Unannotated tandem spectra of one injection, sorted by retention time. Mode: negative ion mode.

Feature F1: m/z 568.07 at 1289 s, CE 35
347.86 999
520.75 688
207.07 301
521.89 269
304.09 169
498.71 93
500.82 93
522.99 87
499.54 78
510.91 65
325.06 56
524.30 54
218.83 51
430.83 38

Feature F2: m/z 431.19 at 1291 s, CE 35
385.02 999
385.94 186
223.01 38
160.91 20

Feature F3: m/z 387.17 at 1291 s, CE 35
207.03 999
179.02 749
163.08 621
369.11 456
347.80 356
344.10 347
341.92 264
223.89 235
340.71 208
208.00 189
223.10 181
205.12 177
318.87 135
248.07 126

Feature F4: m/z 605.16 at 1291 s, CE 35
218.86 999
384.99 281
557.81 247
558.86 207
536.90 122
586.23 70
219.89 68
559.86 67
386.02 47
537.93 46
381.96 38
546.35 33
536.01 29
447.32 25

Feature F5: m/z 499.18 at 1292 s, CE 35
452.95 999
453.89 736
442.87 616
415.82 594
451.87 530
430.87 491
411.22 385
418.07 370
417.07 337
479.97 243
335.21 226
362.75 221
316.80 219
431.74 210

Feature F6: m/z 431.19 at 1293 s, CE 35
384.97 999
385.94 175
223.05 43

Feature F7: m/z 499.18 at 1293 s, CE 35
452.99 999
411.15 890
442.80 741
430.90 634
453.81 541
451.93 444
480.18 300
416.03 272
417.14 264
480.95 249
431.90 249
316.97 235
451.21 229
454.51 222

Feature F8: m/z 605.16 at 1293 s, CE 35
218.93 999
557.80 282
558.81 186
559.93 118
385.11 64
536.78 56
219.99 46
561.76 34
468.49 32
386.11 27
586.65 23
441.07 22
514.07 21
521.07 20

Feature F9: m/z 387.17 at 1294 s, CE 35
207.11 999
178.93 981
347.84 792
340.95 579
341.99 532
163.12 497
224.04 475
318.89 377
344.08 361
206.39 361
369.06 354
248.10 297
225.02 295
350.06 283

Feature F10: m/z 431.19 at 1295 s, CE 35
385.07 999
386.00 110
223.00 40

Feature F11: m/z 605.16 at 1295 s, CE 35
218.89 999
557.82 144
558.71 116
384.98 109
220.00 53
559.31 51
385.98 43
531.44 43
535.66 42
536.73 42
586.81 40
560.01 31
469.01 24
537.80 21

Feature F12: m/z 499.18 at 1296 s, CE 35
452.94 999
411.13 818
451.95 730
442.81 572
417.25 460
453.77 434
418.35 365
430.49 331
416.00 319
454.84 254
318.94 241
431.11 215
316.78 196
412.09 184

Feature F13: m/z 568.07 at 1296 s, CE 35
347.84 999
521.07 218
304.11 150
500.76 139
521.93 137
207.02 126
180.83 124
520.44 111
522.97 71
508.96 59
405.06 57
510.96 56
348.64 38
322.98 34

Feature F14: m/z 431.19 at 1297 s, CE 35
385.01 999
386.10 174
222.94 41
179.01 25

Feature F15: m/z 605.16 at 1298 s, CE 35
218.98 999
557.83 155
385.39 122
558.98 122
384.57 95
219.95 62
536.02 59
560.83 43
557.00 43
536.80 42
361.08 41
588.20 39
362.91 31
569.01 28

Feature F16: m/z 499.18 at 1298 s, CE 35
411.18 999
452.87 738
451.92 646
453.76 548
417.13 413
430.90 405
415.70 287
418.25 235
442.27 231
412.13 228
431.92 212
393.16 209
479.45 197
480.33 186

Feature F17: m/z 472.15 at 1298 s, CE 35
425.90 999
426.90 191
352.23 152
424.87 108
402.89 46
455.20 37
405.00 31
293.01 29
386.15 28
390.20 23

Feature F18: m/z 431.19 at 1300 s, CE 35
384.98 999
386.01 155
178.85 61
223.05 35
224.90 29
205.09 20

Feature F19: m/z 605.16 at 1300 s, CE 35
218.87 999
557.78 107
558.94 100
385.07 77
219.72 61
536.88 55
199.11 52
557.01 34
411.50 34
559.79 34
380.05 28
561.05 23
491.86 22
361.09 22

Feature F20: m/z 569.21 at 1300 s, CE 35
522.74 999
347.80 738
522.07 363
361.06 173
348.90 140
304.09 100
500.86 96
207.00 90
523.83 43
179.04 39
501.83 33
499.70 30
218.82 26
524.80 21

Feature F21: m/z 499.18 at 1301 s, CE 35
452.93 999
411.18 976
451.77 685
442.78 568
415.92 491
418.15 441
453.79 434
417.27 392
480.15 370
430.24 361
454.82 357
412.11 247
431.86 227
456.05 220

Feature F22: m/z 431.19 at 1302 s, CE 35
385.02 999
178.93 165
386.12 158
225.01 54
222.97 27

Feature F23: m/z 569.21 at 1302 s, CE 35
522.72 999
347.78 709
522.04 399
360.95 186
348.85 156
304.13 106
207.05 85
500.36 60
179.07 46
523.86 37
501.13 35
405.24 24
502.35 23
305.11 22

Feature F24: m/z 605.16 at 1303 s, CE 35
218.81 999
557.75 146
385.10 136
558.87 83
559.83 50
219.89 47
386.10 39
537.86 36
535.89 31
537.16 29
198.91 25
381.17 21

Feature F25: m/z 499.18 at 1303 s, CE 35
411.03 999
452.78 563
453.78 558
442.90 547
451.77 483
430.72 393
418.19 273
417.21 196
415.83 191
455.84 187
479.52 184
451.00 181
442.27 180
419.14 173

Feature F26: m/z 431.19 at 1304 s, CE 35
385.02 999
178.85 201
386.03 156
224.79 113
223.01 38
142.99 21

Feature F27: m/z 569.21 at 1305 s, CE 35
522.80 999
347.83 631
522.13 439
360.99 209
500.85 94
348.89 82
207.03 81
524.00 38
304.02 36
178.89 35
218.90 25
524.74 20

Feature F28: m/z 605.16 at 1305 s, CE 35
218.79 999
558.42 79
385.04 78
557.37 59
559.11 53
219.84 47
535.07 37
199.17 26
536.81 25
384.29 25
535.88 21

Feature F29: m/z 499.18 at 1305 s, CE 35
411.01 999
452.96 801
442.69 747
430.74 431
453.85 405
419.17 308
455.13 304
480.88 295
451.42 270
452.11 254
417.12 247
412.09 239
418.15 215
479.78 191

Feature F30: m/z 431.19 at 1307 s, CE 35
385.05 999
178.99 310
386.12 202
224.92 165
161.07 33
143.13 31
223.00 27

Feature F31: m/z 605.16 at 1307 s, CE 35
218.94 999
384.98 109
558.79 73
219.91 54
557.25 53
557.87 49
535.90 34
536.68 30
559.82 22

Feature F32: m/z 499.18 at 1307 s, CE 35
452.92 999
442.93 686
419.11 604
453.76 542
452.08 491
411.15 485
415.73 457
479.90 424
451.26 371
417.19 358
430.19 327
480.76 275
410.16 250
431.01 233

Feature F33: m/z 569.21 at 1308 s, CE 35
522.81 999
347.81 764
522.13 403
361.02 278
207.03 145
348.96 145
304.05 84
501.14 66
523.82 55
178.82 51
405.09 35
500.50 34
502.10 29
180.81 28

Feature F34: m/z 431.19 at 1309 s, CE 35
384.98 999
178.92 601
225.03 272
386.01 148
161.02 70
142.94 45
223.11 31
224.42 26
180.00 21

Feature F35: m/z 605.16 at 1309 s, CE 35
218.86 999
384.94 75
559.01 61
219.87 53
557.91 41
537.00 37
380.01 27
535.51 27

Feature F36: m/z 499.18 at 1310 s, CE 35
453.11 999
430.78 540
419.08 415
480.03 344
417.07 326
411.16 290
442.89 285
451.01 255
430.03 232
451.83 211
454.95 210
418.21 193
415.99 176
453.96 169

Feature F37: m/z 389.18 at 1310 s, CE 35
371.13 999
344.04 213
372.13 171
343.05 151
320.88 104
227.09 99
329.05 77
342.24 58
160.95 54
345.95 51
228.10 43
289.01 39
353.05 35
370.40 33

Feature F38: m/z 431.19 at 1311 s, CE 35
178.85 999
384.98 775
224.86 570
385.95 126
142.97 84
161.00 80
225.92 46
265.22 43
179.87 32

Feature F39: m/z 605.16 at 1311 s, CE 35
218.92 999
557.46 71
385.13 51
219.94 46
558.89 44
536.59 32

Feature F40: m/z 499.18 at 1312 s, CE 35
452.83 999
453.73 687
442.81 662
451.73 550
419.18 498
417.35 395
418.19 355
431.01 338
454.71 243
440.85 241
316.87 217
411.04 210
481.06 206
362.96 202

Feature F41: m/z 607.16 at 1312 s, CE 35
218.84 999
220.90 673
219.80 75
560.79 67
454.12 39
538.79 35
561.93 33
221.87 29
559.89 22
386.05 21
384.99 21

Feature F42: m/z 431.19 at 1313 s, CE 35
178.94 999
224.82 429
385.05 410
142.97 96
160.96 59
179.97 55
386.09 39
225.83 21
130.93 20

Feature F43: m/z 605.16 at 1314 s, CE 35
218.89 999
557.89 71
219.83 64
558.85 63
384.89 53
535.77 26
559.82 21

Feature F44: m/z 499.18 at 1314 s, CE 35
451.91 999
442.77 833
453.00 723
453.85 638
417.10 428
430.93 318
418.22 291
411.34 286
410.11 233
363.06 231
419.29 228
450.98 212
456.55 207
429.12 199

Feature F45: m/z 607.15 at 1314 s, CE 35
218.86 999
220.95 536
219.90 105
560.84 47
454.14 38
538.63 33
559.87 31
384.96 31
561.97 28
386.23 20

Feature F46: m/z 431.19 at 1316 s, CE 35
178.93 999
224.86 457
385.06 297
160.97 105
142.98 76
179.95 39
223.12 31
386.13 31
131.06 26
225.91 25

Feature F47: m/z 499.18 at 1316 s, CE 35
452.83 999
442.78 720
451.68 692
453.81 657
417.09 551
418.18 547
480.30 399
430.71 398
415.93 397
454.81 364
419.22 209
450.78 202
431.44 182
411.29 164

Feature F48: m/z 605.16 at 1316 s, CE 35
218.87 999
558.48 65
385.01 54
219.95 52
559.11 28
557.83 28
536.77 25
363.17 23
537.76 21

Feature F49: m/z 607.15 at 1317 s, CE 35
218.86 999
220.94 606
220.00 132
560.90 87
538.82 49
562.10 36
560.02 30
387.06 26
522.83 26
385.03 25
454.07 25
537.83 24
559.19 20

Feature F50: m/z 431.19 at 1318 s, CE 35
179.04 999
224.91 614
385.02 251
142.97 126
160.87 82
180.09 60
385.97 38
226.05 29
130.71 26
347.82 20

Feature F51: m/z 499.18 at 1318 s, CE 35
417.20 999
452.74 889
453.77 747
451.92 623
418.27 597
430.81 590
319.08 585
442.83 553
317.01 504
454.77 409
363.01 335
450.86 313
411.16 306
479.62 244

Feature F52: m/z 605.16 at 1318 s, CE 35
218.88 999
557.87 131
385.03 107
558.91 75
219.96 53
556.95 37
363.04 31
535.69 29

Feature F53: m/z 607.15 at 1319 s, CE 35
218.82 999
220.82 647
560.89 166
219.98 133
385.22 82
538.56 81
454.47 51
363.14 50
561.88 41
539.45 39
386.22 34
559.34 31
560.10 29
537.44 28

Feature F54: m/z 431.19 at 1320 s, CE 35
178.88 999
224.98 450
384.95 260
142.99 75
161.02 71
385.97 64
179.97 53
363.02 45
225.93 29
148.98 26
130.67 24
347.95 21
223.02 21
363.85 21

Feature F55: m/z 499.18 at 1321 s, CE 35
417.17 999
453.93 795
418.14 761
453.02 750
451.88 664
442.88 589
319.08 571
430.98 511
451.20 333
317.00 327
363.17 250
431.83 243
480.02 209
410.48 200

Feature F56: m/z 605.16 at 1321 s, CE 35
218.79 999
557.85 519
558.90 179
385.08 131
219.89 64
556.96 54
385.88 50
535.92 48
363.23 40
547.87 39
586.56 37
559.78 32
536.79 29
360.74 28

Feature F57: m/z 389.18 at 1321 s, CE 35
371.05 999
343.02 178
344.06 174
320.81 163
372.14 161
227.02 127
329.10 87
345.02 62
342.04 52
161.08 48
228.17 29
321.86 29
119.01 25
209.01 24

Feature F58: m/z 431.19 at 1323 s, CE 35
178.89 999
224.95 456
385.00 361
362.89 111
161.01 90
143.00 67
347.98 48
385.92 46
383.77 43
364.00 42
180.02 41
225.85 27
224.29 22
351.25 20

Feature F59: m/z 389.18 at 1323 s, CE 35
371.23 999
372.18 294
344.03 204
320.91 186
342.99 186
227.14 149
328.96 96
160.84 63
281.23 57
341.99 45
311.13 39
349.95 39
209.15 37
229.03 35

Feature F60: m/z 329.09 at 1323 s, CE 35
282.92 999
310.07 628
284.87 353
120.99 265
207.00 180
283.91 163
311.18 95
270.99 69
285.82 44
219.01 37
135.04 23
161.03 23

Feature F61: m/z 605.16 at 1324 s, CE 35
557.84 999
218.82 885
385.06 469
558.92 436
363.25 146
559.93 102
561.16 80
535.50 71
304.03 70
537.83 69
382.90 67
467.89 56
207.01 55
587.24 53

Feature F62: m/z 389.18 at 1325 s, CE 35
371.11 999
344.01 201
343.11 160
372.16 154
227.09 132
320.83 125
329.05 78
161.04 73
342.18 62
345.01 51
209.26 33
351.22 27
228.00 27
281.13 27

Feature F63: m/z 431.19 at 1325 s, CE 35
178.86 999
384.98 921
224.96 446
363.18 316
385.89 192
347.86 160
362.45 121
384.28 95
351.01 78
413.00 73
413.80 71
143.01 67
355.01 56
207.03 53

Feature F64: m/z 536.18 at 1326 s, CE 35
489.88 999
489.00 330
468.14 305
466.76 280
490.80 266
492.52 196
468.95 190
519.01 132
476.94 106
367.08 96
316.80 89
354.94 75
276.70 70
314.97 70

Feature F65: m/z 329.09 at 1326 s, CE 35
310.01 999
282.88 593
284.83 367
121.09 157
310.97 143
270.98 103
283.97 99
207.05 95
218.95 36
312.02 36
285.77 31

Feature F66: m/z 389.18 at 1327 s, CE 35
371.03 999
372.07 235
344.08 172
227.08 156
342.92 141
320.92 96
329.11 77
228.04 50
330.90 48
160.98 46
330.12 40
353.18 40
344.95 33
211.16 31

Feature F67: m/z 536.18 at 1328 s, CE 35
489.84 999
488.79 378
466.82 359
467.92 314
469.01 240
490.89 239
517.06 146
492.15 116
367.00 96
518.05 90
492.99 87
519.18 82
355.16 67
373.18 66

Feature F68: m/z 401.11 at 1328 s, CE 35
355.07 999
220.97 908
332.87 298
357.01 215
218.99 192
356.16 186
219.93 164
353.91 111
331.88 98
370.06 83
382.92 66
239.23 63
221.74 60
317.81 58

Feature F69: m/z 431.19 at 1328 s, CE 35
385.05 999
179.08 373
363.00 355
386.05 270
224.89 250
347.90 212
363.80 115
384.30 111
412.81 81
351.08 77
143.01 77
267.10 64
413.69 59
178.45 57

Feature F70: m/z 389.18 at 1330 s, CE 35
371.11 999
343.99 205
342.97 190
372.08 181
227.04 174
320.80 136
342.17 53
345.03 48
329.18 46
148.99 36
161.02 34
228.17 34
330.52 29
372.98 27

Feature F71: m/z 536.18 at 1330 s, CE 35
489.98 999
466.91 430
491.10 235
489.03 227
467.89 213
468.83 149
488.35 115
518.10 91
476.69 86
400.06 86
478.90 70
449.85 58
435.02 53
341.81 51

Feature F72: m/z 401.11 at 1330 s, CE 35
354.96 999
220.91 606
333.00 348
356.95 182
220.27 172
333.98 113
218.98 104
331.84 101
355.94 86
239.01 57
383.07 48
221.95 47
339.76 45
382.26 40

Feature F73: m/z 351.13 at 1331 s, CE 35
248.96 999
292.85 719
305.08 188
306.03 180
333.08 167
208.96 127
250.07 112
294.90 95
291.85 88
290.96 76
113.00 70
231.03 61
293.93 55
175.03 53

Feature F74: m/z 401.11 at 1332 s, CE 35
354.96 999
220.94 689
332.87 207
218.99 134
220.19 128
356.87 122
357.86 86
353.55 83
333.94 83
355.85 73
331.75 67
382.81 60
340.23 59
316.61 55

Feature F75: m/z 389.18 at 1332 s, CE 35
371.04 999
342.76 543
343.96 437
372.10 217
320.79 204
226.99 158
209.18 136
353.05 113
329.12 112
344.98 103
372.95 61
341.75 59
369.02 48
180.94 47

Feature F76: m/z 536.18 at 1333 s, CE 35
490.07 999
466.82 569
468.50 243
490.81 242
488.84 190
467.89 163
476.90 151
469.10 138
367.18 122
516.86 117
304.97 112
329.00 110
491.44 109
518.74 108

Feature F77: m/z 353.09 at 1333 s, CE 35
191.02 999
249.01 156
192.06 72
294.98 42
178.96 37
332.97 33

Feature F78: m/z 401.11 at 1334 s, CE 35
354.98 999
220.91 506
332.90 211
356.74 134
333.88 115
219.00 88
356.03 86
332.16 73
310.01 52
316.80 47
382.45 47
163.01 44
357.99 42
160.90 41

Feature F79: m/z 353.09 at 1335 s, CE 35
191.00 999
248.94 122
191.99 59
294.88 41
179.00 38

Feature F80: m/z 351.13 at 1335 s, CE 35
249.00 999
292.83 903
305.09 414
332.92 255
306.02 237
291.96 172
209.03 154
294.86 127
250.15 116
231.05 102
293.87 96
112.94 77
290.97 65
175.01 58

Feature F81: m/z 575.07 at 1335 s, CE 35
354.96 999
218.82 126
355.96 69
528.88 52
192.85 40
527.56 37
506.86 37
353.04 34
530.13 26

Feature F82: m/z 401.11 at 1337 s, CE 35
354.96 999
220.97 501
332.92 183
356.84 103
331.97 81
355.91 81
219.17 58
344.01 55
382.02 54
343.06 51
383.13 51
162.96 48
340.90 40
370.01 34

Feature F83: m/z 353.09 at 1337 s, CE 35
190.98 999
192.01 72
248.95 65
179.09 46
294.85 29

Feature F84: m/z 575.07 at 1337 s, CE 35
355.02 999
219.01 121
356.02 62
352.78 49
527.94 35
528.88 31
506.82 29
529.95 24
193.01 20

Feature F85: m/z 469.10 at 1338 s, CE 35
422.81 999
218.88 617
410.84 221
400.73 168
377.19 127
378.36 111
384.98 104
380.00 98
304.22 98
433.05 86
399.88 82
409.45 81
288.92 76
423.73 71

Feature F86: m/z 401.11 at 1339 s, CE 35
355.04 999
220.96 423
332.98 231
219.95 132
382.98 113
356.82 107
218.94 81
355.83 58
333.85 49
357.92 41
340.83 40
342.63 40
180.99 39
331.77 36

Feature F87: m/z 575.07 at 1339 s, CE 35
354.99 999
218.83 118
527.70 54
353.02 49
528.91 44
356.05 44
530.16 26
193.05 23
506.81 21

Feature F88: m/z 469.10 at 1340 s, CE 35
422.91 999
218.97 466
400.76 164
409.94 158
410.93 149
421.88 140
423.85 118
377.23 110
399.66 105
380.04 91
411.90 88
424.67 84
333.00 81
378.14 74

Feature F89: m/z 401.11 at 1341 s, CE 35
354.95 999
220.88 414
332.91 248
382.61 64
333.85 61
220.18 60
331.96 54
357.34 54
355.92 48
370.01 44
248.97 33
218.87 32
356.67 31
204.99 24

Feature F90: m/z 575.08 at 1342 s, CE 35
354.95 999
218.75 145
355.96 91
506.72 64
527.44 58
353.00 56
528.90 46
192.84 39
504.88 28
528.23 22

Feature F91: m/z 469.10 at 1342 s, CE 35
422.95 999
218.79 671
421.88 353
410.77 244
400.84 218
377.97 194
409.19 175
389.03 141
409.87 131
424.82 128
160.90 115
399.82 114
281.06 113
326.97 110

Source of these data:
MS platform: Thermo Scientific LTQ FT
